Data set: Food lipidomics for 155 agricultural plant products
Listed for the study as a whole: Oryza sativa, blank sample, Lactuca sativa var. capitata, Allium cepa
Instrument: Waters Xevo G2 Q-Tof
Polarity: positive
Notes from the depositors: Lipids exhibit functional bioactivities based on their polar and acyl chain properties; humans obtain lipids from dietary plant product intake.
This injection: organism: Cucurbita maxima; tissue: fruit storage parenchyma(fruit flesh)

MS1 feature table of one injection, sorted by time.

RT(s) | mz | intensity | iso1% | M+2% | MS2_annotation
518 | 900.796 | 2.0e4 | 63 | 23 | TG 54:4, C57H102O6 [M+NH4]+
519 | 941.824 | 2.3e3 | - | - |
520 | 905.751 | 1.4e3 | - | - |
521 | 409.382 | 1.1e4 | 29 | 5 |
521 | 704.630 | 1.0e4 | 58 | 14 |
521 | 863.788 | 1.4e3 | - | - |
521 | 926.828 | 1.3e3 | - | - |
524 | 1033.813 | 1.1e3 | - | - |
525 | 824.767 | 5.2e3 | 51 | - |
525 | 690.621 | 2.1e3 | - | - |
525 | 865.797 | 1.1e3 | - | - |
527 | 891.806 | 5.5e3 | 65 | 30 |
527 | 690.614 | 2.3e3 | 59 | 21 |
528 | 850.782 | 4.3e4 | 59 | 19 |
528 | 926.812 | 4.0e3 | 59 | 31 |
529 | 855.738 | 2.5e3 | - | - |
529 | 853.809 | 1.3e3 | - | - |
529 | 1023.827 | 1.2e3 | - | - |
529 | 993.806 | 1.2e3 | - | - |
532 | 1032.817 | 1.8e3 | - | - |
532 | 917.823 | 3.7e3 | 77 | 29 |
532 | 881.749 | 1.6e3 | - | - |
533 | 876.797 | 2.9e4 | 59 | 20 | TG 52:2, C55H102O6 [M+NH4]+
534 | 790.732 | 1.1e3 | - | - |
536 | 1033.817 | 3.7e3 | 69 | 32 |
536 | 675.605 | 2.6e3 | 59 | - |
536 | 718.649 | 1.2e3 | 54 | 13 |
536 | 423.401 | 1.2e3 | - | - |
536 | 692.631 | 7.0e3 | 53 | 12 |
536 | 397.385 | 1.9e3 | 41 | - |
536 | 170.128 | 1.1e3 | - | - |
538 | 902.813 | 1.0e4 | 69 | - | TG 54:3, C57H104O6 [M+NH4]+
539 | 1021.820 | 4.5e4 | 70 | 25 |
539 | 1020.813 | 7.1e3 | - | - |
539 | 952.832 | 2.0e3 | 57 | - |
539 | 943.832 | 1.2e3 | - | - |
540 | 1003.809 | 3.4e3 | 68 | - |
540 | 545.510 | 2.0e3 | - | - |
540 | 688.493 | 1.5e3 | - | - |
544 | 1004.818 | 2.0e3 | - | - |
545 | 409.382 | 2.4e3 | 38 | 17 |
546 | 706.651 | 1.1e3 | 62 | - |
548 | 928.831 | 2.0e3 | 65 | - |
548 | 688.490 | 1.3e3 | - | - |
551 | 1048.853 | 1.2e3 | - | - |
551 | 692.633 | 1.1e3 | 40 | - |
551 | 688.478 | 1.5e3 | - | - |
552 | 966.846 | 2.2e3 | 58 | - |
552 | 391.282 | 1.7e3 | - | - |
552 | 1048.838 | 1.2e3 | - | - |
553 | 1023.835 | 1.7e3 | - | - |
556 | 954.840 | 2.6e3 | 72 | - |
556 | 878.815 | 7.4e3 | - | - |
556 | 880.819 | 1.4e3 | - | - |
557 | 688.502 | 1.1e3 | - | - |
557 | 879.819 | 4.4e3 | - | - |
559 | 905.833 | 2.0e3 | - | - |
559 | 688.488 | 1.2e3 | - | - |
559 | 188.958 | 1.1e3 | - | - |
560 | 916.837 | 1.2e3 | 58 | 26 |
560 | 170.129 | 1.4e3 | - | - |
561 | 391.284 | 1.5e3 | - | - |
561 | 695.660 | 1.5e3 | - | - |
561 | 906.839 | 1.2e3 | - | - |
561 | 1062.853 | 1.1e3 | - | - |
561 | 905.837 | 2.7e3 | - | - |
561 | 694.649 | 2.5e3 | 50 | - |
561 | 397.384 | 1.7e3 | - | - |
562 | 1061.854 | 1.7e3 | - | - |
562 | 1063.853 | 1.1e3 | - | - |
562 | 694.654 | 1.9e3 | - | - |
563 | 904.832 | 4.0e3 | - | - |
565 | 1048.844 | 4.6e3 | - | - |
566 | 980.863 | 1.9e3 | 52 | - |
568 | 1049.853 | 2.2e4 | 68 | 29 |
568 | 1031.845 | 1.8e3 | 92 | - |
569 | 1075.869 | 2.0e3 | 86 | - |
571 | 170.129 | 1.2e3 | - | - |
571 | 968.863 | 1.8e3 | 61 | 23 |
572 | 1031.834 | 1.7e3 | 73 | - |
575 | 930.850 | 1.9e3 | 65 | 19 |
575 | 1048.856 | 2.1e3 | - | - |
575 | 762.629 | 1.5e3 | - | - |
576 | 956.874 | 1.4e3 | - | - |
577 | 688.492 | 1.5e3 | - | - |
578 | 956.861 | 1.3e3 | - | - |
579 | 1021.825 | 1.2e3 | - | - |
580 | 147.931 | 1.3e3 | - | - |
581 | 391.284 | 2.0e3 | - | - |
581 | 1050.854 | 3.5e3 | - | - |
582 | 688.480 | 1.1e3 | - | - |
582 | 188.958 | 1.1e3 | - | - |
583 | 1050.871 | 2.5e3 | - | - |
583 | 170.130 | 1.1e3 | - | - |
584 | 1051.866 | 1.1e3 | - | - |
585 | 983.881 | 1.5e3 | - | - |
586 | 906.846 | 1.2e3 | - | - |
586 | 982.881 | 2.5e3 | - | - |
586 | 170.130 | 1.2e3 | - | - |
586 | 1077.883 | 2.2e3 | - | - |
587 | 688.485 | 1.4e3 | - | - |
587 | 147.933 | 1.2e3 | - | - |
589 | 944.861 | 1.7e3 | 92 | - |
589 | 1049.844 | 1.8e3 | - | - |
590 | 1077.871 | 1.8e3 | - | - |
590 | 1050.866 | 1.3e3 | - | - |
590 | 944.872 | 1.5e3 | - | - |
590 | 970.877 | 1.5e3 | - | - |
592 | 190.957 | 1.1e3 | - | - |
592 | 932.864 | 1.8e3 | - | - |
592 | 1049.859 | 1.4e3 | - | - |
593 | 1076.873 | 2.0e3 | - | - |
594 | 170.129 | 1.4e3 | - | - |
596 | 1077.879 | 9.3e3 | - | - |
596 | 688.489 | 1.4e3 | - | - |
596 | 391.285 | 1.9e3 | - | - |
596 | 1049.849 | 1.1e3 | - | - |
597 | 1078.884 | 6.8e3 | - | - |
597 | 149.933 | 1.1e3 | - | - |
597 | 1079.889 | 2.8e3 | - | - |
598 | 1104.902 | 1.1e3 | - | - |
599 | 1103.898 | 1.2e3 | - | - |
599 | 1005.848 | 1.1e3 | - | - |
601 | 391.284 | 1.6e3 | - | - |
602 | 149.933 | 1.1e3 | - | - |
603 | 1079.896 | 1.9e3 | - | - |
604 | 958.878 | 1.9e3 | 58 | 15 |
605 | 190.959 | 1.1e3 | - | - |
606 | 170.129 | 1.3e3 | - | - |
606 | 1079.898 | 1.1e3 | - | - |
606 | 984.898 | 1.5e3 | - | - |
608 | 391.284 | 1.7e3 | 23 | - |
609 | 1006.827 | 2.4e3 | - | - |
609 | 147.933 | 1.2e3 | - | - |
610 | 688.482 | 1.2e3 | - | - |
611 | 1005.820 | 3.1e3 | - | - |
611 | 170.128 | 1.6e3 | - | - |
613 | 170.130 | 1.2e3 | - | - |
613 | 1078.881 | 1.1e3 | - | - |
613 | 391.282 | 1.6e3 | - | - |
615 | 688.489 | 1.2e3 | - | - |
616 | 1004.807 | 1.2e3 | - | - |
622 | 960.896 | 1.6e3 | - | - |
623 | 961.897 | 1.1e3 | - | - |
624 | 188.957 | 1.3e3 | - | - |
625 | 147.932 | 1.5e3 | - | - |
626 | 688.488 | 1.3e3 | 30 | - |
626 | 1105.903 | 1.1e3 | 72 | - |
630 | 988.832 | 1.2e3 | - | - |
631 | 188.961 | 1.1e3 | - | - |
635 | 391.285 | 1.7e3 | - | - |
635 | 188.958 | 1.1e3 | - | - |
635 | 761.619 | 1.8e3 | - | - |
635 | 733.579 | 1.1e3 | - | - |
636 | 960.788 | 1.2e3 | - | - |
636 | 762.623 | 1.2e3 | - | - |
637 | 688.486 | 1.2e3 | - | - |
637 | 190.959 | 1.2e3 | - | - |
638 | 1033.854 | 1.8e3 | - | - |
638 | 961.791 | 1.1e3 | 54 | - |
638 | 733.592 | 1.4e3 | - | - |
639 | 1033.840 | 1.9e3 | - | - |
639 | 960.798 | 1.4e3 | - | - |
641 | 688.493 | 1.2e3 | - | - |
641 | 149.933 | 1.6e3 | - | - |
643 | 761.619 | 1.2e3 | - | - |
644 | 978.867 | 1.4e3 | 78 | - |
644 | 1034.866 | 1.6e3 | - | - |
645 | 688.490 | 1.2e3 | - | - |
651 | 391.289 | 1.3e3 | - | - |
651 | 688.492 | 1.2e3 | - | - |
658 | 391.285 | 1.8e3 | - | - |
658 | 170.131 | 1.2e3 | - | - |
661 | 147.933 | 1.2e3 | - | - |
663 | 533.414 | 1.5e3 | - | - |
663 | 170.129 | 1.1e3 | - | - |
664 | 391.284 | 1.8e3 | - | - |
664 | 688.486 | 1.3e3 | - | - |
664 | 988.820 | 3.9e3 | - | - |
665 | 762.621 | 4.9e3 | 28 | - |
666 | 989.823 | 3.2e3 | - | - |
667 | 761.618 | 8.3e3 | - | - |
667 | 990.826 | 1.6e3 | - | - |
668 | 190.959 | 1.2e3 | - | - |
668 | 391.278 | 1.4e3 | - | - |
671 | 763.623 | 1.6e3 | - | - |
673 | 188.958 | 1.3e3 | - | - |
673 | 170.130 | 1.2e3 | - | - |
677 | 688.478 | 1.2e3 | - | - |
677 | 1007.892 | 1.1e3 | 30 | - |
679 | 688.489 | 1.5e3 | - | - |
680 | 170.130 | 1.3e3 | - | - |
682 | 988.816 | 1.5e3 | - | - |
684 | 688.494 | 1.1e3 | - | - |
692 | 170.129 | 1.4e3 | - | - |
694 | 147.932 | 1.4e3 | - | - |
698 | 170.131 | 1.2e3 | - | - |
699 | 391.286 | 1.7e3 | - | - |
701 | 147.932 | 1.4e3 | - | - |
703 | 149.933 | 1.2e3 | - | - |
